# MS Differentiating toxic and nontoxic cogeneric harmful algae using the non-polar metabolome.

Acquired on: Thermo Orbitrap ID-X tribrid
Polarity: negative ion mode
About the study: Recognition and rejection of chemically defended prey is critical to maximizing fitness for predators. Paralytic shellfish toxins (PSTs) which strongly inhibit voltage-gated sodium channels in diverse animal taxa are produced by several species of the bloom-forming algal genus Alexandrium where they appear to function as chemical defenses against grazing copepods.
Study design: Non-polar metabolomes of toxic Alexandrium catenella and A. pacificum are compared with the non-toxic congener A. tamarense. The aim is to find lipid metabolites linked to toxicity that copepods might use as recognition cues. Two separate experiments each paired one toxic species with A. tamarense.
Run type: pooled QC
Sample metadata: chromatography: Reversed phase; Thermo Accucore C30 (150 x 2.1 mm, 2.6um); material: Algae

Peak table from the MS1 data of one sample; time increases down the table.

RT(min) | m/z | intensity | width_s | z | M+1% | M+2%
4.82 | 979.667 | 1.2e5 | 3 | 1 | 78 | -
4.83 | 843.526 | 3.6e5 | 4 | 1 | 49 | 20
4.83 | 661.614 | 2.1e5 | 6 | 1 | 49 | -
4.83 | 513.457 | 1.9e5 | 4 | - | - | -
4.83 | 659.489 | 1.2e5 | 4 | 1 | 61 | -
4.83 | 1275.958 | 1.1e5 | 3 | - | - | -
4.84 | 621.582 | 7.0e5 | 6 | 1 | 42 | 11
4.84 | 702.500 | 3.6e5 | 6 | - | - | -
4.84 | 637.461 | 2.3e5 | 5 | 1 | 38 | -
4.84 | 842.555 | 1.8e5 | 5 | 1 | 42 | -
4.84 | 663.629 | 1.7e5 | 6 | 1 | 54 | -
4.84 | 391.001 | 1.5e5 | 36 | - | - | -
4.84 | 581.457 | 1.5e5 | 4 | 1 | 38 | -
4.84 | 704.508 | 1.5e5 | 5 | 1 | 51 | -
4.85 | 566.478 | 5.6e5 | 4 | 1 | 40 | -
4.85 | 791.652 | 5.3e5 | 5 | 1 | 47 | 13
4.85 | 844.571 | 1.5e5 | 3 | 1 | 51 | -
4.85 | 358.994 | 1.1e5 | 29 | - | - | -
4.86 | 771.484 | 2.4e5 | 6 | 1 | 42 | -
4.87 | 248.961 | 3.2e5 | 11 | - | - | -
4.87 | 729.531 | 2.0e5 | 6 | 1 | 48 | -
4.87 | 1035.643 | 2.0e5 | 8 | 1 | 79 | 28
4.87 | 677.515 | 1.7e5 | 5 | 1 | 61 | -
4.88 | 903.582 | 3.3e5 | 5 | 1 | 60 | 18
4.88 | 825.565 | 1.4e5 | 5 | 1 | 67 | 36
4.88 | 847.561 | 1.4e5 | 5 | - | - | -
4.91 | 829.543 | 1.4e5 | 3 | 1 | 40 | -
4.91 | 212.911 | 1.3e5 | 20 | - | - | -
4.91 | 341.004 | 1.5e5 | 41 | - | - | -
4.92 | 1013.550 | 2.6e5 | 5 | 1 | 65 | 23
4.92 | 750.529 | 2.3e5 | 6 | 1 | 59 | -
4.92 | 606.510 | 1.7e5 | 4 | 1 | 30 | -
4.93 | 810.276 | 1.9e5 | 3 | - | - | -
4.93 | 1107.703 | 1.7e5 | 6 | 1 | 66 | -
4.94 | 299.099 | 4.1e5 | 44 | - | - | -
4.94 | 692.508 | 1.7e5 | 4 | 1 | 49 | -
4.94 | 971.554 | 1.6e5 | 4 | 1 | 77 | -
4.94 | 738.498 | 1.4e5 | 4 | - | - | -
4.95 | 624.521 | 4.4e5 | 4 | 1 | 42 | -
4.95 | 721.468 | 2.3e5 | 7 | 1 | 46 | -
4.95 | 992.635 | 2.0e5 | 14 | - | - | -
4.96 | 614.492 | 1.3e5 | 4 | - | - | -
4.96 | 1201.943 | 1.2e5 | 3 | 1 | 63 | -
4.97 | 739.516 | 1.3e5 | 10 | - | - | -
4.97 | 223.029 | 1.2e5 | 9 | - | - | -
4.98 | 652.484 | 4.0e5 | 5 | - | - | -
4.98 | 313.079 | 1.7e5 | 9 | - | - | -
4.98 | 627.464 | 1.6e5 | 6 | - | - | -
4.98 | 938.536 | 1.5e5 | 6 | 1 | 38 | -
4.99 | 870.548 | 3.7e5 | 5 | 1 | 45 | 18
4.99 | 991.631 | 2.7e5 | 14 | - | - | -
4.99 | 844.595 | 1.7e5 | 3 | - | - | -
4.99 | 791.652 | 1.1e5 | 4 | - | - | -
5.00 | 855.537 | 3.7e5 | 6 | 1 | 52 | 13
5.00 | 699.476 | 2.2e5 | 4 | 1 | 47 | 29
5.01 | 580.494 | 4.6e5 | 6 | 1 | 34 | -
5.01 | 345.104 | 2.1e5 | 29 | - | - | -
5.01 | 649.614 | 1.9e5 | 23 | - | - | -
5.01 | 823.482 | 1.8e5 | 5 | 1 | 61 | -
5.01 | 709.505 | 1.5e5 | 5 | 1 | 41 | -
5.01 | 700.492 | 1.2e5 | 5 | 1 | 49 | -
5.02 | 276.992 | 1.2e5 | 19 | - | - | -
5.03 | 752.515 | 1.8e5 | 6 | - | - | -
5.03 | 923.525 | 1.3e5 | 6 | - | - | -
5.03 | 753.512 | 6.1e5 | 5 | 1 | 47 | 13
5.03 | 955.667 | 1.8e5 | 4 | 1 | 57 | -
5.03 | 606.510 | 1.5e5 | 4 | 1 | 39 | -
5.03 | 563.504 | 1.5e5 | 7 | 1 | 41 | -
5.04 | 727.496 | 6.1e5 | 7 | 1 | 39 | 14
5.04 | 726.500 | 1.7e5 | 6 | - | - | -
5.04 | 663.629 | 1.3e5 | 9 | - | - | -
5.05 | 622.586 | 2.3e5 | 8 | 1 | 26 | -
5.05 | 799.558 | 2.0e5 | 7 | 1 | 52 | -
5.05 | 814.560 | 1.4e5 | 5 | 1 | 59 | -
5.06 | 783.563 | 6.7e5 | 4 | 1 | 52 | 13
5.06 | 999.534 | 2.7e5 | 6 | 1 | 67 | 28
5.06 | 988.710 | 1.8e5 | 8 | 1 | 63 | -
5.06 | 719.656 | 1.6e5 | 9 | 1 | 68 | -
5.06 | 770.487 | 1.4e5 | 3 | - | - | -
5.07 | 702.500 | 6.4e5 | 4 | - | - | -
5.07 | 771.484 | 4.1e5 | 4 | 1 | 51 | -
5.07 | 635.598 | 3.3e5 | 4 | 1 | 48 | -
5.07 | 659.489 | 1.9e5 | 3 | - | - | -
5.07 | 655.515 | 1.9e5 | 3 | - | - | -
5.07 | 921.575 | 1.6e5 | 4 | 1 | 65 | -
5.07 | 1013.550 | 1.4e5 | 3 | 1 | 97 | -
5.07 | 706.563 | 1.2e5 | 4 | 1 | 31 | -
5.07 | 681.531 | 1.1e5 | 4 | - | - | -
5.08 | 1005.683 | 2.5e5 | 4 | 1 | 67 | 25
5.08 | 1301.974 | 1.9e5 | 3 | 1 | 67 | 49
5.08 | 605.587 | 1.6e5 | 4 | 1 | 62 | -
5.08 | 773.466 | 1.2e5 | 5 | 1 | 51 | -
5.09 | 677.584 | 2.3e5 | 6 | 1 | 47 | 27
5.09 | 716.523 | 2.1e5 | 8 | 1 | 47 | -
5.10 | 801.565 | 3.2e5 | 6 | - | - | -
5.10 | 818.592 | 1.5e5 | 5 | 1 | 41 | -
5.10 | 787.558 | 1.1e5 | 3 | 1 | 45 | -
5.11 | 809.579 | 2.9e5 | 7 | 1 | 55 | 22
5.11 | 877.216 | 1.2e5 | 4 | - | - | -
5.11 | 387.026 | 1.1e5 | 43 | - | - | -
5.12 | 1163.264 | 3.4e5 | 5 | 1 | 108 | -
5.12 | 224.028 | 1.3e5 | 6 | - | - | -
5.13 | 1287.269 | 6.8e5 | 4 | 1 | 119 | -
5.13 | 165.041 | 6.0e5 | 4 | - | - | -
5.13 | 1165.262 | 4.3e5 | 5 | 1 | 74 | 45
5.13 | 703.599 | 2.7e5 | 5 | 1 | 46 | -
5.13 | 314.078 | 2.3e5 | 6 | - | - | -
5.13 | 387.097 | 1.9e5 | 6 | 1 | 36 | -
5.13 | 308.998 | 1.6e5 | 31 | - | - | -
5.13 | 1190.281 | 1.5e5 | 3 | 1 | 117 | 76
5.13 | 1199.288 | 1.5e5 | 6 | - | - | -
5.13 | 315.075 | 1.4e5 | 6 | - | - | -
5.13 | 802.569 | 1.3e5 | 4 | - | - | -
5.13 | 353.004 | 1.1e5 | 37 | - | - | -
5.14 | 240.060 | 3.3e5 | 6 | - | - | -
5.14 | 1200.288 | 1.8e5 | 4 | 1 | 96 | 73
5.15 | 779.652 | 2.7e5 | 5 | 1 | 62 | -
5.15 | 844.608 | 2.0e5 | 4 | 1 | 53 | -
5.15 | 405.017 | 1.5e5 | 35 | - | - | -
5.15 | 291.008 | 1.7e5 | 27 | - | - | -
5.15 | 455.014 | 1.6e5 | 23 | - | - | -
5.15 | 951.592 | 1.2e5 | 11 | 1 | 84 | -
5.15 | 314.082 | 1.1e5 | 5 | - | - | -
5.15 | 218.989 | 1.1e5 | 7 | - | - | -
5.16 | 226.995 | 1.1e5 | 10 | - | - | -
5.17 | 729.512 | 2.4e5 | 6 | 1 | 56 | -
5.17 | 1080.698 | 1.8e5 | 4 | 1 | 64 | 31
5.17 | 769.547 | 1.3e5 | 4 | 1 | 67 | -
5.18 | 805.668 | 3.2e5 | 4 | 1 | 55 | 19
5.18 | 774.465 | 1.3e5 | 4 | 1 | 60 | -
5.19 | 660.488 | 3.3e5 | 5 | 1 | 40 | -
5.19 | 653.480 | 3.0e5 | 4 | - | - | -
5.19 | 721.468 | 1.1e5 | 2 | - | - | -
5.20 | 1227.670 | 3.8e5 | 5 | 1 | 76 | 25
5.21 | 785.566 | 5.0e5 | 5 | 1 | 47 | 15
5.21 | 373.010 | 1.7e5 | 47 | - | - | -
5.21 | 613.331 | 1.1e5 | 7 | 2 | 77 | -
5.22 | 695.503 | 3.0e5 | 4 | 1 | 54 | -
5.22 | 627.464 | 2.5e5 | 4 | 1 | 32 | -
5.22 | 639.484 | 1.4e5 | 9 | 1 | 37 | -
5.22 | 654.484 | 1.4e5 | 4 | - | - | -
5.22 | 853.554 | 1.3e5 | 5 | 1 | 54 | -
5.22 | 753.555 | 1.1e5 | 4 | - | - | -
5.23 | 584.525 | 5.2e5 | 4 | 1 | 39 | -
5.23 | 591.572 | 5.0e5 | 6 | 1 | 40 | -
5.23 | 642.531 | 4.4e5 | 4 | 1 | 51 | -
5.23 | 649.513 | 4.3e5 | 4 | 1 | 49 | 12
5.23 | 749.534 | 2.6e5 | 5 | 1 | 60 | -
5.23 | 719.656 | 1.9e5 | 6 | - | - | -
5.23 | 686.503 | 1.7e5 | 6 | 1 | 45 | -
5.23 | 993.646 | 1.4e5 | 14 | 1 | 92 | 41
5.23 | 483.009 | 1.1e5 | 24 | - | - | -
5.24 | 511.485 | 1.4e5 | 4 | 1 | 37 | -
5.24 | 705.640 | 1.2e5 | 8 | - | - | -
5.25 | 665.500 | 6.1e5 | 3 | 1 | 46 | -
5.25 | 1066.655 | 5.8e5 | 4 | 1 | 69 | 25
5.25 | 1018.661 | 5.8e5 | 4 | 1 | 65 | 30
5.25 | 571.497 | 2.1e5 | 5 | 1 | 36 | 38
5.25 | 635.598 | 2.0e5 | 6 | - | - | -
5.25 | 1252.977 | 1.7e5 | 3 | - | - | -
5.25 | 940.645 | 1.7e5 | 3 | 1 | 57 | -
5.25 | 1225.981 | 1.6e5 | 3 | 1 | 78 | -
5.25 | 1086.648 | 1.5e5 | 3 | - | - | -
5.25 | 537.490 | 1.4e5 | 5 | - | - | -
5.25 | 638.536 | 1.2e5 | 4 | - | - | -
5.26 | 1253.974 | 6.5e5 | 4 | 1 | 78 | 36
5.26 | 1279.973 | 3.3e5 | 4 | 1 | 83 | 26
5.26 | 1115.609 | 2.1e5 | 4 | - | - | -
5.26 | 625.460 | 1.4e5 | 4 | - | - | -
5.26 | 855.636 | 1.3e5 | 4 | 1 | 85 | -
5.26 | 667.515 | 1.2e5 | 3 | - | - | -
5.26 | 981.523 | 1.1e5 | 6 | 1 | 66 | -
5.26 | 411.384 | 1.1e5 | 7 | - | - | -
5.27 | 1490.058 | 2.6e5 | 3 | 1 | 119 | 63
5.28 | 736.535 | 3.5e5 | 4 | 1 | 52 | -
5.28 | 764.581 | 2.2e5 | 6 | - | - | -
5.28 | 970.522 | 1.5e5 | 3 | - | - | -
5.28 | 1626.110 | 1.4e5 | 3 | 1 | 88 | 80
5.28 | 747.484 | 6.7e5 | 4 | 1 | 51 | -
5.28 | 782.525 | 4.5e5 | 4 | - | - | -
5.28 | 658.518 | 2.4e5 | 4 | 1 | 34 | 38
5.28 | 1859.204 | 2.3e5 | 3 | 1 | 80 | 65
5.28 | 1542.024 | 1.8e5 | 4 | 1 | 92 | -
5.28 | 746.487 | 1.7e5 | 3 | - | - | -
5.28 | 1089.504 | 1.4e5 | 7 | - | - | -
5.28 | 1178.727 | 1.4e5 | 4 | - | - | -
5.28 | 1116.611 | 1.3e5 | 5 | - | - | -
5.28 | 1684.081 | 1.3e5 | 4 | 1 | 101 | 77
5.28 | 1701.098 | 1.2e5 | 5 | - | - | -
5.28 | 1177.724 | 1.1e5 | 5 | - | - | -
5.28 | 628.552 | 1.1e5 | 4 | - | - | -
5.28 | 1566.967 | 1.0e5 | 9 | - | - | -
5.29 | 1577.079 | 4.1e5 | 3 | 1 | 123 | 82
5.29 | 998.522 | 1.1e5 | 4 | - | - | -
5.30 | 1836.063 | 1.9e5 | 4 | - | - | -
5.30 | 765.585 | 1.1e5 | 4 | - | - | -
5.31 | 943.501 | 6.4e5 | 6 | 1 | 83 | 49
5.31 | 1838.066 | 3.4e5 | 4 | 1 | 66 | 36
5.31 | 783.528 | 2.4e5 | 5 | - | - | -
5.31 | 1570.037 | 2.4e5 | 4 | 1 | 90 | 78
